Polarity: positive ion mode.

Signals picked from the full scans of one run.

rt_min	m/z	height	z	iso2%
17.66	1314.741	5.0e1	-	-
17.66	1007.747	2.3e1	-	-
17.66	1021.645	6.2e1	-	-
17.66	673.884	6.1e1	-	-
17.66	617.565	5.2e1	-	-
17.66	613.543	3.9e1	-	-
17.66	487.367	2.1e1	-	-
17.67	945.838	5.7e1	-	-
17.67	711.651	4.5e1	-	-
17.67	758.698	4.3e1	-	-
17.67	1278.706	4.1e1	-	-
17.67	803.775	3.0e1	-	-
17.67	583.602	2.8e1	-	-
17.67	544.486	2.2e1	-	-
17.67	519.459	2.0e1	-	-
17.68	658.613	6.2e1	-	-
17.68	708.694	6.0e1	-	-
17.68	666.660	5.9e1	-	-
17.68	554.562	5.6e1	-	-
17.68	668.627	5.6e1	-	-
17.68	1142.725	4.6e1	-	-
17.68	667.594	4.4e1	-	-
17.68	1221.734	3.7e1	1	-
17.68	1217.779	3.4e1	-	-
17.68	977.788	3.0e1	-	-
17.68	1149.777	3.0e1	-	-
17.68	520.478	2.9e1	-	-
17.68	555.556	2.6e1	-	-
17.68	1262.745	2.1e1	-	-
17.69	870.775	5.9e1	-	-
17.69	716.672	4.8e1	-	-
17.69	683.622	4.7e1	-	-
17.69	1022.661	4.7e1	-	-
17.69	599.523	3.7e1	-	-
17.69	1450.725	3.2e1	-	-
17.69	625.649	2.8e1	-	-
17.69	977.752	2.3e1	-	-
17.69	294.941	2.2e1	-	-
17.69	1076.783	2.1e1	-	-
17.69	1550.647	2.1e1	-	-
17.69	518.463	2.0e1	-	-
17.69	747.728	1.8e1	-	-
17.69	462.849	1.7e1	-	-
17.70	635.622	6.2e1	-	-
17.70	605.566	6.2e1	-	-
17.70	1006.749	4.9e1	-	-
17.70	643.597	3.7e1	-	-
17.70	909.775	2.8e1	-	-
17.70	273.171	2.8e1	-	-
17.70	215.123	2.3e1	-	-
17.70	1058.767	1.9e1	-	-
17.70	1279.683	1.6e1	-	-
17.71	809.852	5.7e1	-	-
17.71	537.906	5.7e1	-	-
17.71	1178.767	5.5e1	-	-
17.71	401.931	5.2e1	-	-
17.71	666.811	4.8e1	-	-
17.71	628.572	4.3e1	-	-
17.71	975.801	2.6e1	-	-
17.71	1211.704	1.8e1	-	-
17.72	877.841	6.2e1	-	-
17.72	642.581	5.2e1	-	-
17.72	657.599	5.1e1	-	-
17.72	738.688	3.7e1	-	-
17.72	1382.734	3.3e1	-	-
17.72	1181.741	2.7e1	-	-
17.72	1414.685	2.5e1	-	-
17.72	940.787	2.2e1	-	-
17.72	227.959	2.0e1	-	-
17.72	682.628	5.2e1	-	-
17.72	945.824	4.8e1	-	-
17.72	670.611	4.8e1	-	-
17.72	539.527	3.0e1	-	-
17.72	569.589	2.9e1	-	-
17.72	532.474	2.7e1	-	-
17.72	1353.747	2.4e1	-	-
17.72	939.769	2.1e1	-	-
17.73	686.652	5.8e1	-	-
17.73	821.533	5.7e1	-	-
17.73	615.560	5.1e1	-	-
17.73	554.552	5.1e1	-	-
17.73	1081.810	4.4e1	-	-
17.73	600.552	4.3e1	-	-
17.73	567.555	4.2e1	-	-
17.73	712.659	3.6e1	-	-
17.73	559.494	3.3e1	-	-
17.73	556.573	3.1e1	-	-
17.73	545.475	2.8e1	-	-
17.73	1421.744	2.7e1	-	-
17.73	854.799	2.1e1	-	-
17.73	944.804	1.9e1	-	-
17.74	540.548	6.0e1	-	-
17.74	401.937	5.5e1	-	-
17.74	615.548	5.2e1	-	-
17.74	553.536	3.9e1	-	-
17.74	723.675	3.3e1	-	-
17.74	1221.755	2.6e1	-	-
17.74	494.461	2.5e1	-	-
17.75	591.559	5.9e1	-	-
17.75	536.515	5.1e1	-	-
17.75	574.525	5.0e1	-	-
17.75	522.496	4.4e1	-	-
17.75	542.559	3.3e1	-	-
17.75	1278.669	2.8e1	-	-
17.75	541.559	2.6e1	-	-
17.75	493.439	1.6e1	-	-
17.75	923.781	1.3e1	-	-
17.76	562.522	6.0e1	-	-
17.76	538.534	5.5e1	-	-
17.76	603.557	5.3e1	-	-
17.76	700.665	5.2e1	-	-
17.76	1246.750	4.4e1	-	-
17.76	613.546	3.8e1	-	-
17.76	441.302	3.6e1	-	-
17.76	1013.827	3.5e1	-	-
17.76	558.496	3.1e1	-	-
17.76	521.484	2.7e1	-	-
17.76	242.924	2.4e1	-	-
17.76	871.773	1.7e1	-	-
17.77	550.523	5.8e1	-	-
17.77	629.571	5.0e1	-	-
17.77	685.627	4.6e1	-	-
17.77	551.533	4.4e1	-	-
17.77	561.506	4.1e1	-	-
17.77	539.534	3.8e1	-	-
17.77	733.679	3.7e1	-	-
17.77	294.938	2.4e1	-	-
17.77	531.447	2.4e1	-	-
17.78	659.612	6.2e1	-	-
17.78	567.564	5.1e1	-	-
17.78	642.592	4.7e1	-	-
17.78	614.549	4.7e1	-	-
17.78	273.168	3.5e1	-	-
17.78	547.491	3.4e1	-	-
17.78	586.525	3.4e1	-	-
17.78	537.512	3.3e1	-	-
17.78	588.546	5.4e1	-	-
17.78	627.545	4.7e1	-	-
17.78	584.505	2.8e1	-	-
17.78	544.482	2.3e1	-	-
17.79	589.542	5.4e1	-	-
17.79	304.972	1.7e1	-	-
17.82	102.505	6.1e1	-	-
17.82	261.879	4.1e1	-	-
17.82	404.799	3.9e1	-	-
17.82	719.593	2.3e1	-	-
17.83	137.966	6.2e1	-	-
17.83	249.881	5.8e1	-	-
17.83	272.883	5.6e1	-	-
17.83	462.822	5.4e1	-	-
17.83	138.976	5.1e1	-	-
17.83	587.639	2.0e1	-	-
17.83	124.959	2.9e1	-	-
17.83	158.000	2.2e1	-	-
17.84	169.979	4.5e1	-	-
17.85	403.813	1.9e1	-	-
17.85	108.964	1.6e1	-	-
17.86	108.961	2.3e1	-	-
17.87	413.730	4.5e1	-	-
17.87	259.889	4.3e1	-	-
17.87	126.965	3.5e1	-	-
17.87	212.881	3.0e1	-	-
17.87	214.889	2.9e1	-	-
17.87	124.955	2.6e1	-	-
17.87	139.467	1.4e1	-	-
17.87	448.711	1.3e1	-	-
17.88	342.806	4.5e1	-	-
17.88	446.720	3.1e1	-	-
17.88	397.733	2.9e1	-	-
17.88	315.818	2.0e1	-	-
17.88	199.987	1.9e1	-	-
17.88	343.819	1.6e1	-	-
17.88	425.760	4.6e1	1	-
17.88	314.814	4.0e1	-	-
17.88	458.733	3.6e1	-	-
17.88	429.736	3.2e1	-	-
17.88	339.814	2.6e1	-	-
17.88	398.737	2.4e1	-	-
17.88	211.894	1.7e1	-	-
17.88	224.989	1.3e1	-	-
17.88	346.783	1.2e1	-	-
17.89	131.929	5.7e1	-	-
17.89	253.903	5.5e1	-	-
17.89	172.958	4.7e1	-	-
17.89	174.956	2.8e1	-	-
17.89	176.929	1.3e1	-	-
17.90	138.972	2.1e1	-	-
17.90	313.910	1.4e1	-	-
17.91	145.933	4.5e1	-	-
17.91	230.890	2.1e1	-	-
17.92	169.977	6.0e1	-	-
17.92	143.963	3.8e1	-	-
17.92	137.985	3.3e1	-	-
17.92	110.519	2.8e1	-	-
17.92	138.991	2.7e1	-	-
17.92	117.937	2.7e1	-	-
17.92	391.778	2.1e1	-	-
17.92	109.020	1.7e1	-	-
17.93	169.982	6.0e1	-	-
17.93	149.952	4.8e1	-	-
17.93	453.779	4.5e1	-	-
17.93	176.971	1.4e1	-	-
17.94	156.968	4.8e1	-	-
17.94	148.470	1.2e1	-	-
17.94	171.993	6.2e1	-	-
17.95	414.746	4.7e1	-	-
17.96	159.965	5.0e1	-	-
17.96	146.975	2.2e1	-	-
17.96	270.891	2.2e1	-	-
17.96	127.455	1.5e1	-	-
17.97	210.924	5.2e1	-	-
17.97	293.850	4.2e1	-	-
17.97	144.985	2.9e1	-	-
17.97	153.955	1.7e1	-	-
17.97	231.909	1.6e1	-	-
17.97	183.973	1.3e1	-	-
17.98	147.968	5.8e1	-	-
17.98	350.864	3.3e1	-	-
17.98	163.992	1.8e1	-	-
17.98	173.947	1.2e1	-	-
17.99	236.946	3.2e1	-	-
17.99	133.970	2.6e1	-	-
17.99	185.915	2.3e1	-	-
17.99	385.825	6.2e1	-	-
18.00	112.959	5.7e1	-	-
18.00	185.960	4.7e1	-	-
18.00	386.832	4.2e1	-	-
18.00	146.979	1.9e1	-	-
18.01	305.867	4.4e1	-	-
18.01	133.972	2.7e1	-	-
18.01	125.470	2.6e1	-	-
18.01	387.823	2.3e1	-	-
18.01	195.923	1.5e1	-	-
18.01	486.758	1.1e1	-	-
18.02	310.847	4.2e1	-	-
18.02	386.829	4.2e1	-	-
18.02	309.838	2.5e1	-	-
18.02	195.915	1.8e1	-	-
18.02	415.755	1.7e1	-	-
18.02	270.886	1.4e1	-	-
18.03	185.920	2.2e1	2	-
18.03	249.389	2.1e1	-	-
18.03	117.964	1.4e1	-	-
18.04	334.870	5.9e1	-	-
18.04	223.912	2.5e1	-	-
18.04	304.889	1.8e1	-	-
18.05	165.448	5.1e1	-	-
18.05	338.839	4.7e1	-	-
18.05	134.475	1.3e1	-	-
18.05	275.891	3.0e1	-	-
18.05	112.017	2.4e1	-	-
18.05	131.933	1.1e1	-	-
18.06	410.767	2.9e1	-	-
18.06	137.985	2.1e1	-	-
18.06	144.984	2.0e1	-	-
18.06	152.996	1.3e1	-	-
18.06	301.842	1.2e1	-	-
18.06	127.966	1.1e1	-	-
18.07	652.636	1.2e1	-	-
18.07	311.851	1.2e1	-	-
18.07	422.775	1.2e1	-	-
18.08	262.860	1.4e1	-	-
18.08	100.511	1.1e1	-	-
18.09	363.784	2.2e1	-	-
18.09	153.948	1.9e1	-	-
18.09	183.989	1.3e1	-	-
18.09	206.432	1.2e1	-	-
18.10	413.762	1.8e1	-	-
18.10	194.924	1.2e1	-	-
18.10	309.840	1.2e1	-	-
18.11	133.969	1.2e1	-	-
18.12	149.953	1.7e1	-	-
18.13	287.887	5.6e1	-	-
18.13	223.908	1.7e1	-	-
18.13	136.463	1.3e1	-	-
18.14	159.968	5.8e1	-	-
18.14	117.937	2.3e1	-	-
18.14	144.935	2.0e1	-	-
18.15	408.786	3.3e1	-	-
18.15	386.841	1.6e1	-	-
18.16	293.844	5.1e1	-	-
18.16	412.747	1.7e1	-	-
18.16	143.959	3.4e1	-	-
18.17	126.966	2.2e1	-	-
18.17	260.874	1.3e1	-	-
18.19	256.887	2.8e1	-	-
18.19	244.865	1.7e1	-	-
18.20	310.851	3.1e1	-	-
18.20	117.958	1.7e1	-	-
18.22	287.890	5.1e1	-	-
18.23	143.961	5.0e1	-	-
18.24	140.959	2.3e1	-	-
18.24	118.942	1.2e1	-	-
18.25	412.754	1.4e1	-	-
18.26	304.886	1.5e1	-	-
18.26	195.918	1.4e1	-	-
18.27	143.957	3.9e1	-	-
18.27	100.509	1.1e1	-	-
18.28	275.884	1.7e1	-	-
18.29	263.867	3.3e1	-	-
18.30	165.445	1.2e1	-	-
18.31	241.886	2.4e1	-	-
18.31	156.966	1.2e1	-	-
18.32	408.781	2.7e1	-	-
18.33	140.990	1.3e1	-	-
18.36	338.844	3.6e1	-	-
18.36	184.983	1.6e1	-	-
18.36	260.878	1.2e1	-	-
18.38	193.918	4.6e1	-	-
18.38	114.968	3.9e1	-	-
18.38	112.959	2.2e1	-	-
18.38	137.972	1.2e1	-	-
18.38	195.917	1.5e1	-	-
18.39	139.963	4.4e1	-	-
18.39	135.946	2.8e1	-	-
18.40	145.930	3.3e1	-	-
18.40	159.970	2.7e1	-	-
18.43	186.960	4.5e1	-	-
18.43	303.875	1.8e1	-	-
18.49	145.933	4.2e1	-	-
18.50	159.967	2.2e1	-	-
18.50	111.026	1.1e1	-	-
18.51	100.933	2.1e1	-	-
18.54	111.968	1.9e1	-	-
18.55	111.022	1.4e1	-	-
18.56	163.935	1.7e1	-	-
18.60	408.783	1.5e1	-	-
18.60	293.850	1.4e1	-	-
18.60	117.934	4.3e1	-	-
18.61	117.936	4.2e1	-	-
18.61	135.948	2.7e1	-	-
18.61	234.947	1.3e1	-	-
18.63	143.960	4.1e1	-	-
18.63	142.965	3.9e1	-	-
18.63	408.791	1.5e1	-	-
18.63	112.956	1.5e1	-	-
18.63	236.940	1.1e1	-	-
18.64	163.941	1.2e1	-	-
18.65	159.965	2.0e1	-	-
18.65	263.862	1.9e1	-	-
18.65	414.750	1.8e1	-	-
18.67	114.971	2.5e1	-	-
18.67	135.945	2.3e1	-	-
18.67	186.959	2.3e1	-	-
18.67	159.969	1.7e1	-	-
18.67	184.983	1.3e1	-	-
18.69	246.863	2.1e1	-	-
18.70	146.938	2.5e1	-	-
18.71	263.867	2.3e1	-	-
18.72	193.922	2.6e1	-	-
18.73	145.932	4.3e1	-	-
18.73	107.950	2.3e1	-	-
18.73	112.957	1.3e1	-	-
18.73	163.939	1.2e1	-	-
18.73	182.991	1.2e1	-	-
18.76	143.960	4.2e1	-	-
18.79	186.960	2.9e1	-	-
18.79	114.966	1.7e1	-	-
18.80	135.945	3.4e1	-	-
18.82	128.954	4.6e1	-	-
18.82	112.959	1.2e1	-	-
18.83	142.963	2.5e1	-	-
18.86	258.885	3.0e1	-	-
18.87	145.930	3.9e1	-	-
18.87	135.943	3.2e1	-	-
18.89	263.869	1.4e1	-	-
18.89	235.872	1.1e1	-	-
18.90	143.960	3.2e1	-	-
18.91	100.933	2.3e1	-	-
18.92	193.922	1.7e1	-	-
18.96	128.950	3.9e1	-	-
18.96	186.958	3.1e1	-	-
18.97	142.963	2.1e1	-	-
18.97	111.968	1.3e1	-	-
18.98	246.865	1.7e1	-	-
18.99	146.938	2.9e1	-	-
19.04	139.961	2.0e1	-	-
19.04	235.871	1.1e1	-	-
19.11	145.931	4.6e1	-	-
19.11	163.941	1.7e1	-	-
19.14	195.909	1.2e1	-	-
19.20	195.919	1.3e1	-	-
19.20	139.968	1.6e1	-	-
19.22	114.967	1.7e1	-	-
19.24	107.950	2.7e1	-	-
19.28	139.970	2.0e1	-	-
19.32	107.950	2.0e1	-	-
19.40	258.886	1.8e1	-	-
19.44	100.930	1.6e1	-	-
